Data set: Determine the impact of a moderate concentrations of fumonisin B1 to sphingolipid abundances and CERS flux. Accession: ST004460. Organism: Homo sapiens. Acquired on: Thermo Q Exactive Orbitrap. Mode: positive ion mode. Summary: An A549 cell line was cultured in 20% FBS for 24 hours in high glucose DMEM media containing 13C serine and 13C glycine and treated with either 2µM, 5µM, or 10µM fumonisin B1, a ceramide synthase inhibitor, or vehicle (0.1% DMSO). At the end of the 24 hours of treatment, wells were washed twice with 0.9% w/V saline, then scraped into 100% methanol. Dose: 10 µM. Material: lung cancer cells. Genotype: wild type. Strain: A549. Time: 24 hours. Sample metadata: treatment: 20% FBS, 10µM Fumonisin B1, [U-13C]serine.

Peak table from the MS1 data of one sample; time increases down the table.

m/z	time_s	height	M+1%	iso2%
1544.723	739	7.8e5	-	-
913.651	739	7.7e5	-	-
954.840	739	7.1e5	-	-
982.258	739	6.8e5	-	-
756.635	739	5.2e5	-	-
1546.117	739	4.4e5	-	-
1625.228	739	4.2e5	-	-
952.833	740	1.8e6	-	-
705.564	740	8.5e5	-	-
531.463	740	6.6e5	-	-
1755.584	740	4.8e5	84	-
1478.090	740	4.2e5	-	-
1588.167	740	4.1e5	-	-
517.446	740	3.0e5	-	-
798.541	740	1.7e6	71	-
1574.209	740	8.6e5	-	-
588.543	740	5.5e5	-	-
875.648	740	4.7e5	-	-
847.641	740	3.4e5	-	-
631.558	740	3.2e5	-	-
1733.600	741	1.2e6	72	-
912.648	741	1.2e6	-	-
767.632	741	8.7e5	58	-
709.515	741	7.1e5	-	-
1522.166	741	6.9e5	87	-
1750.627	741	6.5e5	-	-
1545.728	741	5.3e5	-	-
1475.161	741	3.5e5	-	-
1562.147	741	3.4e5	132	-
1536.760	741	1.8e6	63	41
1508.199	741	1.3e6	115	46
635.540	741	1.3e6	-	-
1532.155	741	5.3e5	85	-
1535.174	741	5.0e5	-	-
1563.212	741	4.9e5	-	-
1589.170	741	4.3e5	-	-
1548.127	741	4.3e5	-	-
1409.053	742	1.5e6	95	46
1747.617	742	1.3e6	75	-
934.369	742	1.2e6	-	-
1490.153	742	9.2e5	107	69
1565.171	742	8.0e5	-	-
1475.064	742	7.9e5	87	49
692.634	742	6.3e5	-	-
742.537	742	5.8e5	-	-
667.449	742	5.0e5	-	-
781.619	742	4.4e5	-	-
1325.901	743	1.9e6	110	63
579.535	743	1.6e6	42	-
1558.741	743	1.4e6	55	-
587.540	743	1.4e6	-	-
1553.786	743	1.1e6	103	34
383.141	743	1.0e6	-	-
816.588	743	9.9e5	-	-
1447.031	743	8.5e5	81	70
1511.216	743	6.6e5	-	-
793.570	743	5.5e5	-	-
922.292	743	5.2e5	-	-
694.496	743	4.8e5	-	-
703.575	743	3.1e5	-	-
816.692	743	1.8e6	40	-
701.409	743	1.8e6	48	-
708.512	743	1.7e6	-	-
1480.111	743	1.4e6	85	105
1499.164	743	1.1e6	73	-
1435.069	743	1.0e6	-	-
1538.152	743	1.0e6	96	-
1586.239	743	9.8e5	-	-
1363.857	743	6.3e5	-	-
1423.032	743	5.8e5	-	-
1134.788	743	5.6e5	87	-
764.559	743	4.9e5	-	-
641.550	743	4.1e5	-	-
327.078	744	1.7e6	25	-
741.562	744	1.0e6	-	-
392.292	744	9.1e5	-	-
1415.008	744	8.3e5	117	105
1536.135	744	6.0e5	90	-
1458.056	744	5.2e5	-	-
722.511	744	1.2e6	-	-
793.704	744	9.1e5	-	-
558.509	744	8.1e5	-	-
1546.261	744	6.9e5	76	63
1526.092	744	6.8e5	89	103
361.274	744	6.5e5	-	-
484.283	744	6.4e5	-	-
722.597	744	4.2e5	-	-
910.631	744	3.5e5	-	-
523.472	745	1.6e6	27	-
800.557	745	1.1e6	58	-
1284.039	745	5.8e5	-	-
846.601	745	3.5e5	-	-
1590.184	745	9.1e5	81	55
1262.058	745	7.7e5	114	-
1534.213	745	7.1e5	107	-
821.589	745	6.3e5	-	-
1520.103	745	5.1e5	96	-
790.515	745	5.1e5	-	-
1502.087	745	4.4e5	-	-
394.299	745	3.1e5	-	-
621.592	746	1.6e6	38	-
1522.116	746	1.3e6	80	96
860.615	746	1.2e6	62	-
1564.167	746	8.5e5	-	-
807.635	746	6.8e5	-	-
736.577	746	4.5e5	-	-
392.192	746	9.6e5	-	-
784.621	746	7.8e5	-	-
563.589	746	7.7e5	-	-
1582.217	746	5.0e5	126	-
598.604	746	4.9e5	-	-
808.621	746	3.7e5	-	-
793.554	746	3.5e5	-	-
853.726	746	3.4e5	-	-
666.639	746	3.3e5	-	-
1525.136	747	1.1e6	-	-
742.650	747	1.1e6	71	-
888.327	747	5.1e5	-	-
810.315	747	4.8e5	-	-
1387.220	747	4.7e5	-	-
1473.046	747	3.0e5	125	-
850.633	747	1.3e6	-	-
515.413	747	8.8e5	-	-
624.237	747	7.1e5	45	-
852.638	747	4.3e5	-	-
1451.065	748	1.6e6	99	57
1600.225	748	1.3e6	101	-
1548.191	748	1.3e6	93	-
735.610	748	1.1e6	-	-
1560.233	748	9.2e5	113	67
580.594	748	8.9e5	-	-
1575.215	748	8.3e5	-	-
532.440	748	6.7e5	-	-
828.639	748	6.2e5	-	-
828.577	748	4.4e5	-	-
848.614	748	3.5e5	-	-
1582.169	748	2.9e5	-	-
1608.233	748	2.8e5	85	-
378.212	748	2.7e5	-	-
1584.235	748	1.3e6	98	-
1476.130	748	4.9e5	87	-
794.556	748	4.7e5	-	-
1588.216	748	4.3e5	-	-
1519.186	748	4.2e5	-	-
1388.223	748	3.7e5	-	-
758.588	748	3.4e5	-	-
611.185	748	3.1e5	-	-
1516.124	749	1.6e6	85	-
1626.243	749	1.1e6	108	-
613.556	749	1.1e6	43	-
1510.171	749	1.0e6	-	-
1527.147	749	7.8e5	63	41
1508.161	749	5.5e5	124	-
800.108	749	5.1e5	-	-
815.663	749	4.9e5	73	-
551.551	749	4.1e5	-	-
1194.416	749	4.0e5	-	-
1548.134	749	3.6e5	-	-
827.576	749	1.6e6	-	-
1556.160	749	1.1e6	92	-
1566.183	749	1.0e6	87	89
740.560	749	9.6e5	-	-
1514.111	749	9.0e5	77	-
893.778	749	5.9e5	53	-
1598.208	750	6.9e5	114	-
751.525	750	4.3e5	-	-
1694.372	750	3.8e5	-	-
892.602	750	3.4e5	-	-
399.251	750	2.3e5	-	-
604.538	750	1.8e5	-	-
1526.143	750	9.9e5	-	-
637.555	750	5.3e5	-	-
1564.215	750	4.0e5	-	-
988.730	750	3.4e5	-	-
1546.165	751	8.0e5	45	-
1628.250	751	5.4e5	-	-
1544.149	751	5.1e5	98	-
1584.188	751	4.4e5	-	-
1599.278	751	4.1e5	78	102
1505.170	751	4.1e5	-	-
846.670	751	4.0e5	-	-
893.606	751	3.3e5	-	-
827.635	751	1.5e6	-	-
1585.192	751	7.3e5	75	77
841.641	751	6.5e5	-	-
339.289	751	4.0e5	-	-
655.566	752	8.8e5	53	-
778.624	752	8.0e5	-	-
1693.370	752	2.8e5	-	-
1652.257	752	2.8e5	-	-
819.375	752	4.8e5	-	-
1281.352	752	4.3e5	-	-
370.355	752	2.2e5	-	-
717.563	753	1.4e6	43	-
1561.193	753	9.6e5	106	68
1542.140	753	4.0e5	74	-
738.542	753	3.6e5	-	-
1582.178	753	3.1e5	-	-
877.651	753	2.9e5	-	-
628.538	753	2.5e5	-	-
1565.225	753	2.2e5	-	-
584.525	754	1.8e6	44	-
1602.242	754	1.6e6	98	42
802.349	754	1.6e6	28	-
973.806	754	5.8e5	-	-
703.575	754	2.9e5	-	-
761.654	754	1.3e6	54	75
1277.356	754	1.1e6	95	-
718.576	754	6.2e5	-	-
958.881	754	4.5e5	60	-
590.484	754	3.5e5	-	-
1589.224	754	2.6e5	-	-
1653.262	754	2.4e5	-	-
766.575	755	1.6e6	-	-
782.599	755	1.0e6	38	-
768.590	755	7.1e5	-	-
846.638	755	5.2e5	-	-
844.620	755	4.6e5	45	-
876.649	755	4.3e5	-	-
1629.262	755	4.2e5	56	-
808.622	755	2.6e5	-	-
794.569	755	1.5e6	58	-
925.797	755	7.7e5	-	-
781.595	755	6.8e5	-	-
974.810	755	2.6e5	-	-
766.539	755	2.3e5	-	-
870.704	755	2.2e5	-	-
589.481	756	7.0e5	-	-
806.599	756	2.8e5	-	-
752.640	756	2.7e5	-	-
962.913	756	2.7e5	-	-
820.586	756	2.3e5	-	-
972.736	756	2.2e5	-	-
852.589	756	8.6e5	56	-
831.664	756	4.5e5	-	-
766.693	756	3.9e5	53	-
503.431	756	3.3e5	-	-
578.523	756	3.3e5	-	-
623.504	756	2.6e5	-	-
537.536	756	2.3e5	-	-
816.551	756	2.2e5	-	-
658.541	757	1.2e6	44	-
742.576	757	6.7e5	-	-
313.274	757	5.1e5	-	-
840.709	757	3.8e5	79	-
785.627	757	3.0e5	-	-
832.584	757	2.8e5	-	-
1478.087	757	1.5e5	-	-
927.742	757	1.4e6	58	20
972.802	757	8.7e5	-	-
853.726	757	8.1e5	60	-
1276.355	757	7.9e5	-	-
886.631	757	7.5e5	65	-
943.716	757	4.4e5	64	-
663.496	757	3.8e5	-	-
806.569	757	3.4e5	63	-
643.567	757	3.4e5	-	-
822.755	757	3.2e5	41	-
641.515	757	2.9e5	-	-
1575.212	757	1.6e5	-	-
1294.366	758	1.1e6	106	101
1020.348	758	1.1e6	36	-
872.771	758	1.0e6	70	-
613.556	758	8.4e5	-	-
833.702	758	7.9e5	62	-
1936.601	758	4.6e5	88	-
1919.572	758	4.5e5	72	-
998.245	758	4.2e5	-	-
1941.554	758	3.5e5	55	-
1550.143	758	2.8e5	-	-
601.487	758	2.6e5	-	-
517.447	758	2.5e5	-	-
940.834	758	2.0e5	-	-
707.542	758	1.9e5	-	-
996.803	758	1.7e5	-	-
827.653	758	3.9e5	56	-
1008.897	758	2.1e5	-	-
802.563	758	1.8e5	-	-
699.664	758	1.6e5	-	-
612.182	758	1.6e5	-	-
789.674	759	1.3e6	48	-
798.541	759	3.7e5	61	-
694.708	759	3.4e5	60	-
809.652	759	2.5e5	-	-
1528.159	759	2.1e5	-	-
790.561	759	1.9e5	-	-
612.546	759	1.6e5	-	-
787.670	759	1.8e6	-	-
780.584	759	1.4e6	40	-
743.579	759	2.9e5	-	-
559.494	759	2.2e5	-	-
869.700	759	2.2e5	-	-
776.559	760	1.8e6	54	-
853.651	760	5.9e5	-	-
818.569	760	3.9e5	52	86
795.635	760	2.9e5	-	-
801.561	760	2.9e5	-	-
904.825	760	2.2e5	-	-
391.284	760	2.2e5	-	-
874.631	760	1.9e5	-	-
896.294	760	1.5e5	-	-
852.802	760	1.9e5	-	-
740.641	760	1.8e5	-	-
886.690	760	1.7e5	-	-
1551.155	760	1.7e5	-	-
814.678	761	1.6e6	-	-
1059.276	761	3.0e5	52	-
506.443	761	2.9e5	-	-
778.656	761	2.9e5	65	-
802.667	761	8.0e5	-	-
620.598	761	5.9e5	57	-
786.638	761	5.3e5	-	-
634.541	761	5.0e5	49	-
563.540	761	3.8e5	-	-
719.543	761	2.0e5	-	-
1052.866	761	1.9e5	-	-
782.652	762	1.8e6	62	75
852.648	762	1.1e6	-	-
1056.277	762	4.9e5	100	91
622.605	762	3.2e5	-	-
639.496	762	2.7e5	-	-
617.515	762	2.0e5	-	-
821.651	762	1.5e6	21	35
575.504	762	1.3e6	43	-
914.665	762	6.0e5	58	-
726.543	762	4.4e5	65	-
853.670	762	4.1e5	46	-
537.488	762	3.9e5	-	-
532.466	762	1.9e5	-	-
602.587	762	1.8e5	-	-
804.592	763	1.5e6	53	47
610.541	763	1.3e6	-	-
837.686	763	5.8e5	64	-
675.666	763	3.7e5	53	-
1174.782	763	1.8e5	93	-
564.544	763	1.6e5	-	-
660.309	763	1.5e5	-	-
822.602	763	1.4e6	63	-
1152.800	763	4.5e5	90	86
572.526	763	2.4e5	-	-
847.642	763	1.8e5	-	-
684.557	764	8.3e5	52	-
846.589	764	1.6e5	-	-
615.497	765	6.6e5	49	-
689.512	765	3.0e5	44	-
844.584	765	2.7e5	-	-
673.650	765	1.7e5	-	-
538.492	765	1.6e5	-	-
824.612	765	1.4e6	53	-
706.577	765	1.1e6	50	87
848.658	765	9.0e5	70	66
839.692	765	6.0e5	-	-
912.647	765	5.3e5	52	-
619.567	765	4.3e5	49	-
926.820	765	3.1e5	-	-
692.692	765	2.6e5	-	-
787.642	765	2.5e5	-	-
667.531	765	1.8e5	-	-
826.677	766	1.4e6	61	76
810.638	766	3.1e5	-	-
681.582	766	2.1e5	-	-
808.668	766	1.1e6	50	58
489.416	766	4.2e5	-	-
310.310	766	3.0e5	-	-
646.614	766	3.0e5	52	59
603.608	766	2.3e5	-	-
1036.928	766	1.7e5	-	-
770.605	767	1.8e6	49	-
877.664	767	8.3e5	-	-
622.650	767	5.5e5	52	-
606.627	767	4.1e5	-	-
778.561	767	2.8e5	-	-
689.645	767	2.3e5	-	-
893.674	767	1.9e5	-	-
492.427	767	1.8e5	-	-
603.524	767	1.7e5	-	-
1131.131	767	1.6e5	-	-
884.807	767	2.3e5	-	-
1228.014	767	2.2e5	-	-
627.606	767	1.9e5	-	-
780.554	767	1.9e5	-	-
899.646	767	1.8e5	-	-
1486.149	767	1.6e5	-	-
762.602	768	1.4e6	-	-
851.663	768	7.5e5	42	-
807.664	768	3.7e5	-	-
996.311	768	2.1e5	-	-
605.624	768	8.4e5	-	-
774.601	768	3.7e5	70	-
503.108	768	3.3e5	-	-
338.342	768	2.3e5	-	-
997.312	768	2.1e5	93	-
1003.853	768	1.7e5	-	-
1519.188	768	1.5e5	-	-
888.327	769	1.4e6	37	-
660.557	769	1.0e6	39	-
905.354	769	9.3e5	36	-
665.512	769	4.3e5	46	-
775.543	769	3.9e5	-	-
392.293	769	2.6e5	-	-
